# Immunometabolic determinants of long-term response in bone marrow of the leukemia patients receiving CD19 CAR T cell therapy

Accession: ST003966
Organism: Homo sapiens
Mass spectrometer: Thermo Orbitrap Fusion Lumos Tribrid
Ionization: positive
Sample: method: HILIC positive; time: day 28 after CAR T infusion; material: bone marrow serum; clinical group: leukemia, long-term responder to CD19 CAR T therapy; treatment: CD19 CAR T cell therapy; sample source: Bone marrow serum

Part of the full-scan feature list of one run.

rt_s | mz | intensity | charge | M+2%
184 | 319.2843 | 2.2e5 | - | -
184 | 481.3489 | 2.0e5 | - | -
184 | 186.2216 | 1.7e5 | - | -
185 | 778.5375 | 2.3e5 | - | -
185 | 300.2021 | 2.3e5 | - | -
185 | 87.1761 | 1.8e5 | - | -
185 | 214.2529 | 1.5e5 | - | -
186 | 86.0600 | 1.2e6 | - | -
186 | 81.0447 | 6.5e5 | - | -
186 | 87.3999 | 2.0e5 | - | -
186 | 191.1432 | 1.7e5 | - | -
187 | 748.5281 | 2.9e5 | - | -
187 | 774.5979 | 2.3e5 | - | -
188 | 114.0913 | 1.1e6 | - | -
188 | 446.1809 | 2.1e5 | - | -
188 | 747.6087 | 1.8e5 | - | -
188 | 191.1543 | 1.8e5 | - | -
189 | 84.5091 | 2.9e5 | - | -
189 | 750.5422 | 2.4e5 | - | -
189 | 754.5387 | 2.0e5 | - | -
189 | 313.1184 | 1.9e5 | - | -
189 | 224.1760 | 1.6e5 | - | -
190 | 97.0760 | 8.1e5 | - | -
190 | 478.3293 | 2.0e5 | - | -
190 | 775.6030 | 1.9e5 | - | -
190 | 772.5845 | 6.7e5 | 1 | -
191 | 86.0600 | 1.1e6 | - | -
191 | 746.6054 | 3.9e5 | - | -
191 | 124.9998 | 2.5e5 | - | -
191 | 142.0612 | 2.2e5 | - | -
191 | 198.1488 | 2.1e5 | - | -
191 | 267.0839 | 1.7e5 | - | -
192 | 184.0734 | 1.8e6 | - | -
192 | 329.1134 | 4.3e5 | - | -
192 | 84.5095 | 2.9e5 | - | -
192 | 84.3984 | 2.7e5 | - | -
192 | 344.2281 | 2.4e5 | - | -
192 | 745.5936 | 2.2e5 | - | -
192 | 770.5679 | 2.0e5 | - | -
192 | 550.6286 | 1.9e5 | - | -
193 | 89.0597 | 2.0e5 | - | -
193 | 109.0760 | 1.9e5 | - | -
193 | 84.6208 | 1.7e5 | - | -
193 | 150.0995 | 1.7e5 | - | -
193 | 178.2886 | 1.2e6 | - | -
193 | 400.2541 | 4.6e5 | - | -
193 | 251.1853 | 3.0e5 | - | -
193 | 461.2071 | 2.1e5 | - | -
193 | 84.5108 | 2.1e5 | - | -
193 | 271.0142 | 1.7e5 | - | -
193 | 724.5272 | 1.7e5 | - | -
193 | 177.0658 | 1.6e5 | - | -
194 | 268.9987 | 2.5e5 | - | -
194 | 277.1545 | 2.2e5 | - | -
194 | 124.0757 | 1.7e5 | - | -
194 | 197.1285 | 1.6e5 | - | -
195 | 84.2853 | 1.5e6 | - | -
195 | 84.3967 | 5.7e5 | - | -
195 | 133.0760 | 2.4e5 | - | -
195 | 424.3633 | 2.3e5 | - | -
195 | 148.1120 | 1.6e5 | - | -
195 | 756.5536 | 1.5e6 | - | -
195 | 86.0600 | 1.1e6 | - | -
195 | 139.1230 | 9.0e5 | - | -
195 | 84.2869 | 7.0e5 | - | -
195 | 282.2795 | 2.0e5 | - | -
195 | 391.1673 | 1.9e5 | - | -
195 | 379.1746 | 1.8e5 | - | -
195 | 189.6417 | 1.6e5 | - | -
196 | 291.1262 | 1.8e5 | - | -
197 | 178.2904 | 1.3e6 | - | -
197 | 114.0913 | 1.1e6 | - | -
197 | 746.5684 | 3.7e5 | 1 | -
197 | 438.3790 | 3.0e5 | - | -
197 | 229.1993 | 1.9e5 | - | -
197 | 757.5571 | 7.7e5 | - | -
198 | 124.0869 | 1.8e6 | - | -
198 | 104.1070 | 7.3e5 | - | -
198 | 92.0369 | 3.1e5 | - | -
198 | 158.9640 | 3.0e5 | - | -
198 | 186.9948 | 2.4e5 | - | -
198 | 722.5116 | 1.7e5 | - | -
198 | 428.1703 | 1.6e5 | - | -
198 | 196.1261 | 2.2e5 | - | -
198 | 235.1190 | 2.0e5 | - | -
198 | 485.2579 | 1.8e5 | - | -
199 | 212.1646 | 2.2e5 | - | -
199 | 108.0808 | 1.7e5 | - | -
199 | 744.5534 | 4.9e5 | - | -
199 | 345.2274 | 2.1e5 | - | -
199 | 313.1185 | 1.8e5 | - | -
199 | 256.1757 | 1.6e5 | - | -
200 | 149.0709 | 7.8e5 | - | -
200 | 333.1445 | 2.2e5 | - | -
200 | 398.3265 | 1.7e5 | - | -
201 | 575.2557 | 2.7e5 | - | -
201 | 130.0863 | 1.9e5 | - | -
201 | 291.1261 | 1.5e5 | - | -
201 | 86.0600 | 1.3e6 | - | -
201 | 730.5381 | 7.7e5 | 1 | -
201 | 249.1599 | 3.0e5 | - | -
201 | 664.4571 | 2.4e5 | - | -
201 | 745.5569 | 2.3e5 | - | -
201 | 283.1751 | 2.3e5 | - | -
201 | 581.2395 | 2.2e5 | - | -
201 | 163.0502 | 2.1e5 | - | -
201 | 247.0884 | 2.0e5 | - | -
201 | 792.5533 | 1.8e5 | - | -
201 | 280.2635 | 1.6e5 | - | -
202 | 178.2868 | 9.7e5 | - | -
202 | 151.0614 | 5.2e5 | - | -
202 | 178.1227 | 1.8e5 | - | -
202 | 242.1752 | 1.6e5 | - | -
203 | 258.2064 | 3.3e5 | - | -
203 | 496.3827 | 2.8e5 | - | -
203 | 736.5756 | 2.0e5 | - | -
204 | 173.0710 | 1.2e6 | - | -
204 | 97.0759 | 7.3e5 | - | -
204 | 299.1619 | 2.2e5 | - | -
205 | 330.2639 | 2.2e5 | - | -
205 | 290.2691 | 2.0e5 | - | -
205 | 768.5529 | 1.8e5 | - | -
205 | 354.3367 | 2.2e5 | - | -
205 | 332.1495 | 1.8e5 | - | -
205 | 582.2451 | 1.7e5 | - | -
205 | 214.1802 | 1.6e5 | - | -
205 | 130.0651 | 1.5e5 | - | -
206 | 734.5675 | 1.2e6 | 1 | -
206 | 362.1574 | 3.2e5 | - | -
206 | 267.1422 | 2.5e5 | - | -
206 | 197.1284 | 1.6e5 | - | -
206 | 153.0910 | 1.5e5 | - | -
206 | 394.3527 | 2.5e5 | - | -
206 | 446.1808 | 2.3e5 | - | -
206 | 336.3110 | 2.1e5 | - | -
206 | 109.0648 | 1.8e5 | - | -
206 | 137.0960 | 1.6e5 | - | -
207 | 248.2221 | 6.5e5 | - | -
207 | 764.5220 | 6.1e5 | 1 | -
207 | 137.0458 | 5.1e5 | - | -
207 | 583.2544 | 3.3e5 | - | -
207 | 301.1185 | 2.3e5 | - | -
207 | 242.2117 | 1.9e5 | - | -
208 | 294.1339 | 1.4e6 | - | -
208 | 462.2026 | 4.3e5 | - | -
208 | 106.0862 | 2.7e5 | - | -
208 | 431.1030 | 2.5e5 | - | -
208 | 766.5348 | 2.1e5 | - | -
208 | 527.2957 | 2.0e5 | - | -
208 | 506.2744 | 1.7e5 | - | -
208 | 111.0804 | 1.7e5 | - | -
208 | 115.0753 | 1.7e5 | - | -
208 | 178.0711 | 1.6e5 | - | -
208 | 704.5222 | 2.8e5 | - | -
208 | 229.1993 | 1.8e5 | - | -
209 | 299.1392 | 2.9e5 | - | -
209 | 265.1565 | 2.5e5 | - | -
209 | 319.2844 | 1.8e5 | - | -
209 | 250.1439 | 1.7e5 | - | -
209 | 287.1101 | 1.6e5 | - | -
210 | 264.1429 | 4.2e5 | - | -
210 | 289.2569 | 3.1e5 | - | -
210 | 148.0604 | 3.1e5 | - | -
210 | 363.1802 | 2.0e5 | - | -
210 | 413.2170 | 1.8e5 | - | -
210 | 140.1070 | 1.6e5 | - | -
210 | 139.1230 | 8.6e5 | 1 | -
210 | 706.5376 | 6.4e5 | - | -
210 | 484.2541 | 5.6e5 | - | -
210 | 123.0804 | 4.5e5 | - | -
210 | 261.1600 | 3.6e5 | - | -
210 | 191.0703 | 2.5e5 | - | -
210 | 286.0978 | 2.2e5 | - | -
210 | 452.3946 | 2.1e5 | - | -
210 | 491.2836 | 1.9e5 | - | -
210 | 283.0787 | 1.8e5 | - | -
210 | 174.0743 | 1.6e5 | - | -
210 | 496.4192 | 1.5e5 | - | -
212 | 707.5414 | 2.8e5 | - | -
212 | 267.0837 | 2.3e5 | - | -
212 | 444.2228 | 2.1e5 | - | -
212 | 740.5224 | 2.1e5 | - | -
213 | 296.1317 | 1.9e5 | - | -
214 | 194.1176 | 8.6e5 | - | -
214 | 227.1836 | 2.0e5 | - | -
214 | 169.0971 | 2.0e5 | - | -
214 | 116.1070 | 1.9e5 | - | -
214 | 152.0473 | 1.9e5 | - | -
214 | 520.2540 | 1.9e5 | - | -
214 | 291.1261 | 1.8e5 | - | -
214 | 142.1226 | 1.7e5 | - | -
215 | 151.0614 | 1.5e6 | - | -
215 | 97.0760 | 9.2e5 | - | -
215 | 125.0709 | 8.0e5 | - | -
215 | 148.0968 | 4.2e5 | - | -
215 | 95.0855 | 3.0e5 | - | -
215 | 295.1373 | 2.4e5 | - | -
215 | 109.1012 | 2.4e5 | - | -
215 | 136.1120 | 1.6e5 | - | -
215 | 253.1046 | 6.7e5 | - | -
